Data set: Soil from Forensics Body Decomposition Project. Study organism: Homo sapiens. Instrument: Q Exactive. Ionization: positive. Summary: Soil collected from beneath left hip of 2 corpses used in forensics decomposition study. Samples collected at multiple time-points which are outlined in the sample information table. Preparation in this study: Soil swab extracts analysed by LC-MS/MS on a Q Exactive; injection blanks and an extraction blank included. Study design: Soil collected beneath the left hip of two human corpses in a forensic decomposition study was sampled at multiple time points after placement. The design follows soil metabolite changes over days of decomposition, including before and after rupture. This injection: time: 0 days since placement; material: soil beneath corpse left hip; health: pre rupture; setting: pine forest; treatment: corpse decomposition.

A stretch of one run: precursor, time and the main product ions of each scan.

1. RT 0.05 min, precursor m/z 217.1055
83.9762 <2>
84.9602 <7>
95.0506 <1>
95.0871 <1>
98.9758 <3>
100.9914 <4>
101.9873 <1>
102.9494 <1>
102.9716 <2>
111.0456 <1>
116.9875 <3>
119.0019 <2>
120.9821 <1>
121.0300 <2>
123.0257 <2>
123.0820 <2>
132.9590 <1>
134.9966 <3>
141.0004 <2>
146.0127 <1>
146.9763 <1>
146.9964 <2>
155.9744 <5>
165.0071 <7>
173.0828 <1>
174.9915 <2>
183.0177 <4>
190.9560 <1>
191.0255 <1>
191.0621 <1>
193.0019 <2>
194.9767 <1>
198.1487 <1>
203.1459 <2>
213.0073 <2>
217.1045 <100>

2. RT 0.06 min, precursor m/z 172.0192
84.9602 <7>
89.0714 <4>
89.9068 <3>
90.9037 <10>
90.9481 <22>
97.0079 <2>
108.9585 <8>
109.1014 <2>
113.9638 <8>
116.0707 <2>
116.9859 <2>
121.0077 <42>
122.0193 <8>
128.9507 <2>
130.9330 <2>
131.9297 <10>
131.9742 <5>
132.0039 <3>
132.9583 <4>
134.9966 <2>
139.0181 <100>
140.0215 <3>
145.0342 <3>
146.9613 <2>
148.9434 <7>
148.9771 <3>
149.0023 <13>
149.9404 <36>
149.9604 <21>
150.0143 <16>
150.9408 <3>
150.9689 <8>
155.9740 <2>
167.0129 <25>
167.9508 <3>
167.9713 <16>

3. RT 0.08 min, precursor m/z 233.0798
84.0458 <11>
84.9602 <100>
88.0225 <6>
98.9769 <31>
99.9885 <9>
100.9924 <8>
102.9706 <18>
113.9654 <10>
116.9861 <33>
117.9991 <9>
119.0031 <8>
121.9595 <40>
134.9965 <32>
139.9702 <9>
146.9984 <7>
155.9746 <21>
161.0144 <8>
163.0286 <14>
165.0095 <13>
177.0090 <6>
179.1091 <8>
183.0205 <7>
189.0462 <8>
189.0933 <7>
193.0047 <9>
207.0537 <20>
208.9583 <7>
209.9942 <7>
210.9505 <88>
215.0887 <19>
219.8793 <7>
222.9737 <8>
227.9427 <17>
228.9610 <47>
229.9491 <6>
233.0815 <48>

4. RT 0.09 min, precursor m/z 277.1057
81.0710 <5>
84.9602 <100>
85.0294 <4>
95.0866 <5>
98.9768 <30>
102.9708 <23>
116.9863 <24>
120.0822 <15>
120.9819 <7>
134.9980 <12>
149.0253 <74>
155.9764 <4>
158.9964 <22>
161.0978 <4>
163.0298 <11>
171.9542 <5>
177.0072 <16>
189.0093 <12>
196.0217 <5>
207.0200 <4>
207.0572 <10>
219.0194 <4>
219.0603 <5>
221.1206 <9>
222.9738 <13>
224.9698 <19>
233.0702 <16>
235.1728 <13>
237.0741 <5>
244.8629 <5>
251.0841 <11>
253.9512 <14>
255.0240 <13>
259.1152 <22>
272.8583 <5>
277.1084 <75>

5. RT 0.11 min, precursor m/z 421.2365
84.9608 <7>
86.0973 <4>
87.0450 <4>
97.8957 <3>
146.9818 <38>
203.0466 <7>
210.1878 <4>
214.0477 <3>
221.0581 <14>
295.9444 <4>
321.1429 <31>
322.1537 <4>
421.2350 <100>

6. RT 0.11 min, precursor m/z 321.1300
76.0410 <6>
84.9603 <95>
95.0869 <10>
98.9765 <28>
102.9715 <11>
116.9869 <12>
119.9524 <10>
123.0821 <9>
134.9980 <10>
135.0814 <9>
146.9845 <9>
149.0246 <10>
158.9291 <8>
165.0934 <10>
197.0849 <8>
207.0554 <10>
222.9451 <11>
233.0728 <9>
277.1009 <40>
288.9268 <9>
293.0033 <29>
299.0648 <11>
300.0001 <9>
303.1407 <100>
304.1499 <16>

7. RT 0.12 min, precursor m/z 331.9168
84.9603 <100>
85.0299 <11>
86.0974 <20>
95.0505 <10>
95.0866 <14>
97.1022 <11>
98.0612 <11>
98.9765 <19>
101.0613 <12>
102.9720 <14>
109.0294 <10>
111.0452 <11>
116.9872 <44>
130.9339 <13>
134.9977 <35>
135.0809 <10>
157.0165 <18>
158.9295 <15>
159.0353 <13>
173.0123 <44>
190.9545 <11>
203.0250 <11>
218.9524 <13>
221.0352 <14>
224.9624 <16>
225.1154 <17>
228.1619 <37>
236.9613 <14>
237.9369 <18>
238.9412 <12>
308.9056 <52>

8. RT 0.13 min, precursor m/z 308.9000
80.0506 <6>
81.0711 <6>
83.0505 <6>
84.9603 <100>
85.0298 <5>
86.0620 <6>
95.0867 <11>
98.9768 <30>
100.9923 <9>
102.9722 <25>
109.0660 <8>
111.0450 <6>
111.0819 <7>
116.9805 <6>
116.9876 <36>
134.9979 <29>
144.1691 <6>
163.0290 <8>
164.1095 <7>
167.0231 <6>
175.0773 <8>
177.0100 <7>
182.9571 <11>
207.1040 <7>
243.1872 <7>
248.9069 <10>
249.0401 <6>
250.9372 <7>
265.8206 <7>
274.3015 <7>

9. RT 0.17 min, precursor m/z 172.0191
83.9762 <4>
84.9602 <11>
89.0714 <5>
89.9068 <4>
90.9037 <12>
90.9481 <21>
97.0079 <3>
108.9585 <7>
109.1014 <3>
113.9638 <10>
114.0551 <3>
116.0708 <5>
121.0077 <41>
122.0192 <10>
130.9330 <3>
131.9297 <13>
131.9742 <7>
132.0043 <3>
132.9582 <5>
134.9966 <3>
139.0181 <100>
140.0215 <3>
145.0343 <3>
148.9433 <6>
148.9770 <3>
149.0023 <11>
149.9403 <43>
149.9604 <19>
149.9720 <3>
150.0143 <20>
150.9409 <3>
150.9689 <8>
155.9737 <3>
167.0129 <25>
167.9505 <3>
167.9712 <15>

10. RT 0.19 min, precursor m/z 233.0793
81.0711 <9>
84.0458 <9>
84.9602 <100>
86.0614 <10>
88.0227 <5>
95.0870 <11>
98.9767 <25>
99.9881 <7>
102.9706 <20>
113.9641 <14>
116.9860 <20>
120.9820 <5>
121.9580 <56>
132.9596 <5>
134.9964 <25>
139.9701 <13>
146.9757 <5>
149.0133 <5>
155.9767 <10>
161.0133 <7>
163.0298 <12>
165.0092 <12>
170.1187 <4>
174.9689 <6>
179.1087 <9>
181.0309 <7>
206.9807 <5>
207.0577 <12>
208.9570 <8>
210.9504 <96>
215.0886 <18>
227.9383 <15>
228.9407 <7>
228.9647 <44>
229.9504 <5>
233.0813 <46>

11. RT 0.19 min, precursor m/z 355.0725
81.0712 <8>
83.0869 <8>
84.9610 <12>
85.0295 <3>
86.0977 <3>
89.0611 <9>
91.0579 <100>
92.0579 <3>
93.0377 <3>
93.0711 <3>
95.0173 <7>
95.0870 <13>
97.1022 <6>
109.1022 <5>
116.9871 <3>
123.1186 <8>
134.9985 <3>
203.0242 <3>
218.8698 <3>
252.1999 <10>
254.2112 <18>
262.8979 <4>
268.9782 <12>
277.0990 <4>
285.0092 <54>
286.0149 <13>
286.8960 <12>
296.2997 <8>
303.0257 <8>
308.9047 <14>
308.9364 <4>
313.2047 <13>
331.2222 <10>
338.3103 <4>
350.9533 <12>
355.0690 <43>

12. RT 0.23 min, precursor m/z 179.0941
79.0218 <8>
84.9602 <26>
88.9530 <5>
95.0607 <6>
98.9757 <70>
101.0035 <11>
101.9502 <12>
102.9700 <8>
111.9686 <14>
116.9861 <86>
119.9605 <8>
120.9795 <8>
121.9582 <4>
129.9790 <6>
134.9560 <14>
134.9965 <100>
135.0804 <4>
136.9589 <4>
137.0821 <29>
137.9712 <10>
138.9894 <7>
139.9239 <7>
150.9510 <27>
152.9667 <8>
153.0062 <11>
154.9689 <8>
155.9743 <4>
157.0171 <7>
157.9345 <5>
157.9738 <5>
158.0122 <6>
168.9615 <9>
169.0002 <4>
174.9848 <11>
175.0277 <48>
179.0930 <10>
